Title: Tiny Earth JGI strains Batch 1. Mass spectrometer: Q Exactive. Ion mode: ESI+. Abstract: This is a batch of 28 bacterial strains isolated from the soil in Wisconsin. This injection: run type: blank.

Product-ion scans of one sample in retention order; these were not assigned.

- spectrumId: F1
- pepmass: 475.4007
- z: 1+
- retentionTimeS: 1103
Ion m/z,RA
137.009,6
153.004,32
155.019,21
169.035,3
171.014,100
172.013,4
185.030,4
221.103,5
223.118,7
237.134,2
239.113,17
391.307,9
461.385,5
475.400,21

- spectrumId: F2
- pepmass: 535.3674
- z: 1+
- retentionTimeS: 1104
Ion m/z,RA
198.991,7
200.971,10
214.986,100
216.965,21
218.981,8
229.002,4
230.981,45
232.960,9
232.997,32
234.976,15
248.992,26
250.971,7
285.064,10
299.080,3
303.075,5
453.254,4
535.367,8

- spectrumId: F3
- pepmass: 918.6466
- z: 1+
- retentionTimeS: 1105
Ion m/z,RA
107.050,18
149.060,12
163.112,17
173.097,4
205.123,6
219.175,44
227.201,9
251.129,7
399.181,100
455.244,37
511.307,36
565.244,41
567.367,7
621.307,9
623.431,7

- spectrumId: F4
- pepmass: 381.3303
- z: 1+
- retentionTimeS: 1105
Ion m/z,RA
113.017,1
127.033,1
129.048,13
131.027,2
145.043,13
147.022,1
347.288,2
363.319,7
365.299,3
381.330,100

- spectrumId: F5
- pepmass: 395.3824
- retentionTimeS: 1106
Ion m/z,RA
69.046,13
93.037,4
111.038,4
113.017,6
127.032,5
129.048,84
141.048,3
145.043,41
159.059,100
347.288,16
363.319,42
379.314,27

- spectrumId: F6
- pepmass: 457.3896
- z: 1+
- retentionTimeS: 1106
Ion m/z,RA
137.009,7
153.004,26
155.019,20
171.014,100
221.103,4
223.118,7
239.113,16
391.307,8

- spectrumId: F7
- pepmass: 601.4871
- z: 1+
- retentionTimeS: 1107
Ion m/z,RA
69.046,5
89.060,5
133.086,4
197.012,19
198.991,14
210.991,7
213.007,34
214.986,50
229.002,100
230.981,9
232.997,9
247.012,14
267.090,9
281.106,9
283.086,8
297.101,4
299.080,5
601.487,52

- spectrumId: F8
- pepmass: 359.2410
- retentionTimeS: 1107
Ion m/z,RA
57.071,4
61.011,2
71.086,5
75.027,12
89.060,5
93.037,98
95.016,4
107.053,2
107.071,2
109.032,16
117.073,7
131.089,7
285.271,2
313.293,7
327.346,6
345.319,25
359.241,100

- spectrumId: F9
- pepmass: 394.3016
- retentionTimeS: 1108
Ion m/z,RA
69.046,79
209.048,4
210.048,5
227.201,14
312.346,4
326.342,6
394.302,100

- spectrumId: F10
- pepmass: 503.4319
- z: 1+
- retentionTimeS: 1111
Ion m/z,RA
135.029,8
151.024,34
153.004,4
153.040,33
167.019,49
169.035,51
171.014,3
185.030,57
219.123,6
235.118,5
237.134,45
253.129,8
405.322,25
471.404,10
489.416,100

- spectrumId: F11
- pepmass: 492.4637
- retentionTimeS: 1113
Ion m/z,RA
89.060,2
121.013,2
137.009,19
153.004,73
155.019,21
171.014,100
221.103,9
223.118,13
239.113,35
391.306,18
407.301,3
457.389,7
475.401,91

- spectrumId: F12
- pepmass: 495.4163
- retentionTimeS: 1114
Ion m/z,RA
59.061,4
69.046,100
153.004,2
154.003,2
155.001,13
156.000,2
157.016,6
171.014,8
172.014,7
173.011,36
174.011,5
211.028,3
225.115,3
227.022,4
227.201,3
241.109,9
242.113,3
284.267,3
393.304,2
394.308,5
460.393,3
478.402,44

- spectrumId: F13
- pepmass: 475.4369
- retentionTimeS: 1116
Ion m/z,RA
57.071,2
89.060,8
133.086,4
137.009,8
153.004,31
155.019,22
169.035,3
171.014,100
172.013,5
185.030,3
221.103,5
223.064,2
223.119,7
237.134,2
239.113,19
391.306,9
457.389,2
461.385,4

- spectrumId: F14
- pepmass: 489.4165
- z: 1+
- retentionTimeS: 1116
Ion m/z,RA
135.029,11
137.009,4
151.024,35
153.004,5
153.040,34
155.019,3
167.019,53
169.035,53
171.014,8
185.030,52
219.124,5
235.118,4
237.134,45
253.129,7
405.322,24
471.404,8
489.416,100

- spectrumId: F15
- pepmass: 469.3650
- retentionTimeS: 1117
Ion m/z,RA
57.071,2
69.046,7
89.060,2
112.058,2
139.069,100
149.045,3
167.056,2
169.035,3
171.014,3
175.016,21
201.004,2
217.083,3
379.314,6
451.354,24
453.334,27
469.365,81

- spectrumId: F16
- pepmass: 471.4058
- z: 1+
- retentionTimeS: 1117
Ion m/z,RA
135.029,8
137.009,3
151.024,34
153.004,9
153.040,52
155.019,4
167.019,56
169.035,74
171.014,12
185.030,100
219.124,6
235.118,6
237.134,51
253.129,10
405.322,25
471.405,5

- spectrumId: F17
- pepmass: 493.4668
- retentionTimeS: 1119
Ion m/z,RA
89.060,4
137.009,11
138.008,5
153.004,53
154.003,17
155.019,20
156.018,7
171.014,89
172.013,31
221.103,5
222.103,4
223.118,8
224.119,5
239.113,22
240.115,15
391.306,4
392.309,16
408.304,2
458.391,10
476.403,100

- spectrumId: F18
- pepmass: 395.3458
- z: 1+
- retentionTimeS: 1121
Ion m/z,RA
93.037,1
113.017,1
114.037,1
127.033,1
129.048,16
145.043,8
159.059,18
161.038,1
345.272,1
347.288,3
363.319,8
379.314,4
395.346,100

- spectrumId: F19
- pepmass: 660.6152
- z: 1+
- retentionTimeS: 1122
Ion m/z,RA
89.060,3
137.009,6
153.004,30
155.019,18
171.014,100
391.306,30
407.301,4
643.589,33

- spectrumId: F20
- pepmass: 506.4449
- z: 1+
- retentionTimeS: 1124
Ion m/z,RA
151.024,7
153.021,16
153.040,8
155.037,19
167.019,21
169.016,34
169.035,19
170.035,7
171.032,41
185.030,32
186.030,8
187.027,54
237.134,15
239.130,27
240.134,13
339.326,19
405.322,9
407.322,7
408.323,16
474.409,8
489.416,44
492.418,100

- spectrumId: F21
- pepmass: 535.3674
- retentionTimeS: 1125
Ion m/z,RA
55.055,4
57.071,4
69.045,4
71.086,4
73.066,15
198.991,4
200.971,16
214.986,100
216.965,22
218.980,7
229.002,5
230.981,58
230.998,8
232.960,7
232.997,34
234.976,18
248.991,32
250.971,7
285.064,13
299.080,5
303.075,5
535.367,10

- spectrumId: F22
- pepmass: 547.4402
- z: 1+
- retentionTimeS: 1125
Ion m/z,RA
209.048,100
213.007,4
227.022,4
229.002,12
243.017,3
293.142,17
461.330,11
547.440,21

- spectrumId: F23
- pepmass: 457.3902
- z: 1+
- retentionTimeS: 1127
Ion m/z,RA
137.009,6
153.004,29
155.019,22
171.014,100
221.103,4
223.118,6
239.113,14
391.306,7

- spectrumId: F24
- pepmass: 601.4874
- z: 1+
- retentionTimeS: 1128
Ion m/z,RA
69.045,2
89.060,4
194.996,4
196.976,3
197.012,20
198.991,14
210.991,6
213.007,31
214.986,46
229.002,100
230.981,11
232.997,10
247.012,12
267.090,9
281.106,10
283.085,6
297.101,6
299.079,4
435.278,3
601.487,59

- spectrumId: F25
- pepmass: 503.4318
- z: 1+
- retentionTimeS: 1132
Ion m/z,RA
135.029,8
151.024,31
153.004,2
153.040,26
167.019,43
169.035,40
171.014,2
185.030,41
219.123,5
235.118,4
237.134,42
253.129,7
405.322,20
471.404,11
489.416,100

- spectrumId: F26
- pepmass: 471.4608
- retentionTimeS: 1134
Ion m/z,RA
88.076,2
135.029,8
137.009,3
151.024,31
153.004,8
153.040,48
155.019,3
167.019,53
169.035,84
171.014,11
185.030,100
219.123,5
227.201,6
228.204,5
235.118,6
237.134,53
253.129,8
270.280,3
271.283,5
405.322,28
471.461,13

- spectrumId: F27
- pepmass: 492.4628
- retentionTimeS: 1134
Ion m/z,RA
57.071,2
89.060,8
121.014,3
133.086,4
137.009,16
153.004,68
155.019,20
171.014,100
195.123,3
221.103,9
223.118,12
239.113,32
389.291,2
391.306,17
407.302,2
457.388,6
475.401,79

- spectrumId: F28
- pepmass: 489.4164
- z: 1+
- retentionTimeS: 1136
Ion m/z,RA
135.030,10
137.009,3
151.024,44
153.004,7
153.040,38
155.019,2
167.019,59
169.035,66
171.014,9
185.030,58
219.124,8
235.118,5
237.134,52
253.129,7
405.322,24
471.404,11
489.417,100

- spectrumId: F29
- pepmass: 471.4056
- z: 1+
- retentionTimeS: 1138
Ion m/z,RA
88.076,3
135.029,11
137.009,4
151.024,40
153.004,8
153.040,50
155.019,2
167.019,68
169.035,85
171.014,11
185.030,100
219.123,8
227.201,8
228.204,7
235.118,6
237.134,64
253.129,9
270.279,3
271.283,4
405.322,33
471.405,8

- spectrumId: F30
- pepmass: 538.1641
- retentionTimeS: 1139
Ion m/z,RA
73.048,32
91.058,26
149.045,32
151.042,8
167.056,50
168.055,7
169.053,14
223.064,7
225.043,6
239.095,10
281.051,13
282.052,5
283.049,13
299.062,92
300.063,41
301.059,100
344.977,10
345.977,7
346.974,23
361.026,11
417.035,25
505.107,10

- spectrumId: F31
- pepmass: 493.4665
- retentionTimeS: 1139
Ion m/z,RA
89.060,8
133.086,3
137.009,13
138.008,4
153.004,47
154.003,17
155.019,17
156.018,5
171.014,77
172.013,26
195.123,3
221.103,6
222.103,3
223.118,7
224.119,4
239.113,19
240.114,13
391.307,4
392.309,16
408.304,2
458.391,8
476.403,100

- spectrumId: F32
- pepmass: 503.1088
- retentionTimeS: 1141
Ion m/z,RA
135.029,7
137.009,2
149.045,3
151.024,28
153.004,3
153.040,30
167.019,45
167.056,3
169.035,46
171.014,3
185.030,52
219.123,5
235.118,5
237.134,44
253.129,7
299.062,7
405.322,23
471.404,10
489.416,100

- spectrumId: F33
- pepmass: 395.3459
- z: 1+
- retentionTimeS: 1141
Ion m/z,RA
71.086,1
93.037,1
111.038,1
113.017,1
127.032,1
129.048,15
145.043,8
159.059,17
161.038,1
345.273,1
347.288,3
363.319,7
379.314,5
395.346,100

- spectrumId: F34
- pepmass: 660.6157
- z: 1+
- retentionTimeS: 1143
Ion m/z,RA
89.060,4
137.009,8
153.004,36
155.019,19
171.014,100
227.201,18
389.290,4
391.307,23
643.588,33

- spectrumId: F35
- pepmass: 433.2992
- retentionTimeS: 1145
Ion m/z,RA
89.060,5
167.056,5
183.051,4
196.976,4
197.012,20
198.991,13
210.991,6
213.007,34
214.986,44
229.002,100
230.981,9
232.997,8
247.012,13
248.992,5
267.090,16
281.106,18
283.085,13
283.264,4
297.101,10
299.080,8
419.338,6
433.299,58

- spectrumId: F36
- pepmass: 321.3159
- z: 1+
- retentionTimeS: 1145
Ion m/z,RA
57.071,18
67.055,9
69.046,7
69.071,12
71.086,13
81.071,15
83.050,8
83.086,12
85.102,7
93.071,14
95.086,15
97.065,26
97.102,7
107.086,9
109.102,10
111.081,7
121.102,13
135.117,7
167.143,14
195.175,27
223.206,17
321.314,100

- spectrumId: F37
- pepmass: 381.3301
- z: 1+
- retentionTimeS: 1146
Ion m/z,RA
57.071,1
69.071,1
71.086,1
83.086,1
97.102,1
111.038,1
129.048,14
131.027,2
145.043,15
347.288,2
349.181,2
363.319,7
365.299,3
381.330,100

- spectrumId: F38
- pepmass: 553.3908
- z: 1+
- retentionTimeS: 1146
Ion m/z,RA
69.046,9
89.060,2
102.135,2
133.086,3
179.125,2
227.201,3
263.199,9
273.259,3
313.181,100
401.490,2
454.341,3
535.450,5
553.390,50

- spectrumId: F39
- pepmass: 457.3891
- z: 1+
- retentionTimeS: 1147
Ion m/z,RA
137.009,6
153.004,27
155.019,23
171.014,100
221.103,3
223.118,6
239.113,14
391.307,8

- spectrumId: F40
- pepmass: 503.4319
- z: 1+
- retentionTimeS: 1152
Ion m/z,RA
135.029,8
137.009,2
151.024,29
153.004,3
153.040,32
167.019,48
169.035,50
171.014,3
185.030,57
219.124,6
235.118,6
237.134,42
253.129,7
405.322,25
471.404,11
489.416,100

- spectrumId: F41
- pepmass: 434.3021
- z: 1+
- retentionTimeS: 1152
Ion m/z,RA
71.086,4
197.012,23
198.012,14
199.991,5
213.007,25
214.006,21
214.986,38
215.986,25
229.002,91
230.001,70
231.981,4
232.997,10
247.012,15
267.090,15
268.091,10
281.106,10
282.106,20
284.085,17
298.102,4
300.081,5
311.295,23
434.301,100

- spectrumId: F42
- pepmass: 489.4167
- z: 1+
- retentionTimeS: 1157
Ion m/z,RA
135.030,8
137.009,3
151.024,30
153.004,7
153.040,30
155.019,3
167.019,47
169.035,46
171.014,6
185.030,57
219.124,5
235.119,7
237.134,50
253.129,7
405.322,24
471.404,12
489.416,100

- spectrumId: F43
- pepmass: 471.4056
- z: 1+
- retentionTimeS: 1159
Ion m/z,RA
57.071,2
88.076,2
135.029,9
137.009,3
151.024,33
153.004,7
153.040,51
155.019,4
167.019,57
169.035,79
171.014,12
185.030,100
219.123,6
227.201,5
228.204,6
235.118,7
237.134,49
253.129,9
270.279,2
271.283,3
405.322,26
471.404,5

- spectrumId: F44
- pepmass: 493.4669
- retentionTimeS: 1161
Ion m/z,RA
89.060,8
133.086,3
137.009,11
138.008,3
153.004,40
154.003,13
155.019,18
156.018,6
171.014,88
172.013,28
221.103,6
222.104,4
223.118,7
224.119,4
239.113,21
240.114,11
391.306,3
392.309,16
408.304,3
458.391,8
476.403,100
476.437,4

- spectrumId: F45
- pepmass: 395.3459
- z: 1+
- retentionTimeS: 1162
Ion m/z,RA
93.037,1
113.017,1
127.032,1
129.048,16
145.043,9
159.059,18
161.038,1
345.273,1
347.288,3
363.320,7
379.314,5
395.346,100

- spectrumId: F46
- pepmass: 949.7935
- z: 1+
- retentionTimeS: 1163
Ion m/z,RA
87.045,4
89.061,4
133.086,4
153.004,25
155.019,23
171.014,100
213.007,4
221.103,5
223.119,11
227.201,12
229.002,17
239.113,25
254.963,3
336.061,3
391.306,18
412.688,3
475.400,71
524.323,3
585.008,3
601.486,10
718.847,3
769.672,16

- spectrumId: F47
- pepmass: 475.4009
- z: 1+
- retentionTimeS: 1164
Ion m/z,RA
71.086,3
85.102,2
89.060,6
137.009,7
153.004,33
155.019,22
169.035,3
171.014,100
172.013,4
185.030,4
221.103,6
223.064,3
223.118,7
239.113,19
391.306,10
457.387,3
461.385,5
475.400,20

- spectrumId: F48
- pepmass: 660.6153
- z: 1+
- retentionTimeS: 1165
Ion m/z,RA
89.060,2
133.086,3
137.009,8
153.004,31
155.019,25
171.014,100
227.201,5
391.307,32
407.301,6
643.589,30

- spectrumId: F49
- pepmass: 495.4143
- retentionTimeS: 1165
Ion m/z,RA
69.046,100
139.006,4
153.004,2
154.003,7
155.001,19
157.016,12
171.014,9
172.013,11
173.011,51
174.011,9
227.023,4
241.110,11
242.113,5
393.306,2
394.307,9
460.392,5
478.402,51

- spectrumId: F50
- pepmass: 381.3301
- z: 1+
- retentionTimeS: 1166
Ion m/z,RA
57.071,1
97.102,1
113.017,1
129.048,13
131.027,2
145.043,14
147.022,1
347.288,2
363.320,6
365.298,3
381.330,100

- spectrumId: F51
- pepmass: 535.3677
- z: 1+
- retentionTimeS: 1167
Ion m/z,RA
198.991,5
200.971,12
214.986,100
216.965,21
218.981,8
229.002,4
230.981,48
232.961,6
232.997,27
234.976,19
248.992,30
250.971,7
283.085,4
285.065,8
299.079,2
303.075,2
453.251,2
535.368,9

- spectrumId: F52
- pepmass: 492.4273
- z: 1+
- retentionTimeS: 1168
Ion m/z,RA
121.014,2
137.009,20
153.004,75
155.019,27
171.014,100
221.103,10
223.118,14
239.113,33
391.306,20
457.388,7
475.401,97

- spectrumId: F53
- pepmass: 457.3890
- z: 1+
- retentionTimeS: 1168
Ion m/z,RA
137.009,5
153.004,27
155.019,20
171.014,100
221.103,3
223.118,5
239.113,13
391.307,7

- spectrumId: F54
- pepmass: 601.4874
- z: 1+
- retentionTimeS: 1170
Ion m/z,RA
194.996,3
196.975,3
197.012,17
198.991,16
210.992,7
213.007,32
214.986,47
229.002,100
230.981,7
232.997,8
247.012,13
248.992,4
267.091,9
281.106,10
283.085,8
297.101,5
299.081,5
435.278,3
601.487,59

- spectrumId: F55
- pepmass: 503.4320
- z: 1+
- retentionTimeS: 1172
Ion m/z,RA
135.029,8
151.024,29
153.003,4
153.040,30
167.019,47
169.035,44
171.014,3
185.030,53
219.123,7
235.118,6
237.134,45
253.129,8
405.322,25
471.404,11
489.416,100

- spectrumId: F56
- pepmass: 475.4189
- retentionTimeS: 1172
Ion m/z,RA
137.009,7
153.004,33
155.019,21
171.014,100
172.013,5
221.103,6
223.064,3
223.118,8
235.170,3
239.113,22
391.306,11
457.387,2

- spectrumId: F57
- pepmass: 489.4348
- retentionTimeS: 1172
Ion m/z,RA
135.029,12
137.009,5
151.024,45
153.004,8
153.040,54
155.020,4
167.019,76
169.035,88
171.014,14
185.030,100
219.124,8
227.201,30
228.204,30
235.118,8
237.134,70
253.129,11
255.232,3
405.322,39
471.404,14

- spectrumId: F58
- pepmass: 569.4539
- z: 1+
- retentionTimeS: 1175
Ion m/z,RA
69.046,9
89.060,1
113.071,1
133.086,1
137.009,3
153.004,11
155.019,6
171.014,25
213.007,1
223.118,1
229.002,2
239.113,3
389.732,1
391.306,1
417.668,1
507.420,1
525.424,1
541.815,1
551.443,4
569.454,100

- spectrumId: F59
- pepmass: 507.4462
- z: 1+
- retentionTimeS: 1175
Ion m/z,RA
69.046,8
153.004,9
156.021,6
167.019,12
169.016,6
169.035,6
171.014,57
171.032,10
185.030,6
187.027,6
189.024,7
221.103,7
223.064,61
225.044,25
227.220,7
237.135,8
239.114,12
409.326,6
475.346,100
475.401,30
490.418,57
493.419,32

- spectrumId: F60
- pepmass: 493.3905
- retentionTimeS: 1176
Ion m/z,RA
137.009,12
138.008,5
153.004,50
154.003,19
155.019,22
156.018,6
171.014,98
172.013,32
221.103,6
222.104,3
223.118,7
224.119,4
239.113,18
240.115,14
391.307,4
392.309,18
408.304,3
458.390,9
476.403,100
